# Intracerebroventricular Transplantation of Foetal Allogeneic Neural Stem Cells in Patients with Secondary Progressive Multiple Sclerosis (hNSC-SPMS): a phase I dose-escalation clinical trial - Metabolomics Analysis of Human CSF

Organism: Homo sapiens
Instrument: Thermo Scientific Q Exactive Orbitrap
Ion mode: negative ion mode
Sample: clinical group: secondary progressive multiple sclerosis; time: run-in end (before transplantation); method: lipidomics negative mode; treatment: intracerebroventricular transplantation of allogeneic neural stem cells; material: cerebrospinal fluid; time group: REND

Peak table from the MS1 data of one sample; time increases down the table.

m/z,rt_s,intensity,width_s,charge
320.9550,252,7.2e3,3,-
265.1559,252,6.6e3,5,-
189.9790,252,4.5e4,86,-
185.0300,252,9.0e3,14,-
142.0499,252,8.5e3,15,-
215.1287,252,8.1e3,5,-
223.1086,253,8.8e3,19,-
175.0869,253,7.9e3,4,-
743.3809,253,7.7e3,4,-
140.0818,253,7.0e3,5,-
232.9649,254,2.2e4,54,-
164.9629,254,1.0e4,28,-
160.0606,254,7.7e3,5,-
441.2536,254,9.4e3,6,-
222.9885,255,1.2e4,32,-
172.9934,255,9.7e3,21,-
455.2028,255,9.7e3,4,-
245.1508,255,8.8e3,6,-
217.1191,255,1.9e4,55,-
261.0295,255,1.2e4,50,-
126.0549,255,1.2e4,65,-
520.3931,255,1.1e4,18,-
270.1465,255,1.1e4,16,-
125.0708,255,9.1e3,15,-
184.1337,255,7.8e3,4,-
202.0981,255,7.7e3,5,-
183.9302,255,7.6e3,4,-
196.1087,255,7.5e3,2,-
131.0702,256,1.0e4,43,-
472.3026,256,1.0e4,24,-
388.1773,256,6.7e3,4,-
954.8621,257,5.5e4,35,-
554.3468,257,1.0e4,6,-
285.2712,257,8.7e3,10,-
471.3004,257,2.3e4,34,-
595.1014,257,1.2e4,31,-
1097.9563,257,1.1e4,18,-
168.9133,257,9.8e3,11,-
173.8850,257,9.7e3,18,-
449.2949,257,9.1e3,10,-
330.9840,257,8.4e3,7,-
305.1978,258,8.4e4,64,-
239.0768,258,5.6e4,73,-
467.2871,258,3.9e4,70,1
195.9327,258,3.7e4,31,-
511.3590,258,1.7e4,22,-
220.0139,258,1.5e4,49,-
221.0669,258,1.4e4,63,-
443.2429,258,1.3e4,34,-
473.2188,258,1.2e4,26,-
173.0813,258,1.0e4,38,-
279.1639,258,1.0e4,9,-
245.9838,258,9.8e3,8,-
519.1039,258,8.9e3,12,-
243.1796,258,7.8e3,3,-
1073.8468,258,7.7e3,5,-
320.9906,258,7.7e3,4,-
329.2886,258,6.3e4,52,-
1016.8551,258,1.3e4,32,1
859.7077,258,1.1e4,27,-
720.3476,258,9.0e3,3,-
144.8653,258,8.8e3,5,-
615.2971,258,8.5e3,4,-
955.8626,259,2.6e4,34,-
704.5988,259,1.1e4,13,-
585.2861,259,7.5e3,2,-
953.8594,259,6.4e4,39,-
305.2160,259,2.1e4,65,-
211.9530,259,1.6e4,39,-
1027.8966,259,1.6e4,32,1
510.3646,259,1.4e4,36,-
413.2226,259,1.3e4,29,-
506.2485,259,1.3e4,9,-
475.3830,259,1.1e4,5,-
643.5764,259,1.1e4,11,-
232.9978,259,8.0e3,8,-
184.9267,259,3.0e4,56,-
223.3758,259,2.0e4,8,-
312.1726,259,1.8e4,67,-
548.4252,259,1.3e4,56,-
340.2035,259,1.1e4,27,-
989.8354,259,9.6e3,3,-
201.3227,259,9.4e3,5,-
191.0821,259,8.9e3,8,-
659.3238,259,8.3e3,4,-
501.0269,259,8.0e3,7,-
502.2090,259,7.4e3,2,-
288.0311,260,8.8e4,62,-
126.9039,260,3.4e4,79,-
171.8879,260,1.6e4,53,-
306.2009,260,1.3e4,30,-
497.1680,260,9.8e3,11,-
956.8627,260,9.8e3,17,-
387.0978,260,8.9e3,3,-
161.0447,260,8.3e3,4,-
511.2342,260,2.2e4,26,-
281.1250,260,1.8e4,28,-
330.2920,260,1.5e4,48,-
478.2171,260,1.3e4,53,-
509.1188,260,1.1e4,8,-
